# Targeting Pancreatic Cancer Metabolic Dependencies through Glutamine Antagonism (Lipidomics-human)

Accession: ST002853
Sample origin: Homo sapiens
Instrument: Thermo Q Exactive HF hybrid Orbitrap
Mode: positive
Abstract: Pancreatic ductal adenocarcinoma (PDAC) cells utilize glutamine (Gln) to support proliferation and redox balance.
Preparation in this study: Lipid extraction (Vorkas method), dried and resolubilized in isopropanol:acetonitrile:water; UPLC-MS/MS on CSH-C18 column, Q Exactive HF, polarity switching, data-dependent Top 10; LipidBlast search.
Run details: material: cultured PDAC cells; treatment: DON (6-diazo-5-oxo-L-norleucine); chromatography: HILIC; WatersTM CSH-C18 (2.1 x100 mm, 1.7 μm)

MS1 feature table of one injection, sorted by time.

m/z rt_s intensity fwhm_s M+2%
207.124 222 2.5e4 47 -
270.942 224 3.6e4 14 -
184.170 224 2.5e4 21 -
77.764 225 2.8e4 14 -
110.060 226 6.5e4 32 -
153.066 228 5.2e4 20 -
146.081 228 4.4e4 21 -
217.107 228 2.5e4 16 -
212.152 229 5.2e4 14 -
137.071 229 3.3e4 49 -
340.393 230 7.8e4 70 -
330.948 230 5.5e4 52 -
144.102 230 3.2e4 24 -
332.946 230 2.8e4 56 -
120.056 233 6.3e4 15 -
147.055 233 3.3e4 28 -
77.765 237 2.3e4 19 -
176.071 240 1.5e5 43 -
133.097 241 1.8e5 22 -
175.108 241 1.4e5 25 -
180.102 241 1.2e5 19 -
116.071 241 5.6e4 26 -
355.062 241 5.5e4 25 -
192.069 241 4.2e4 39 -
207.142 241 3.3e4 27 -
124.041 241 2.8e4 17 -
272.185 241 2.4e4 34 -
282.109 241 2.3e4 26 -
120.081 242 1.5e5 50 -
96.045 244 7.4e4 14 -
143.154 244 3.9e4 45 -
296.043 244 2.9e4 21 -
81.045 245 9.2e4 223 -
118.069 245 2.5e4 27 -
86.061 247 1.5e5 25 -
181.108 247 5.0e4 27 -
174.022 247 2.4e4 31 -
111.092 248 9.1e4 181 -
125.107 248 6.7e4 176 -
221.017 248 4.3e4 25 -
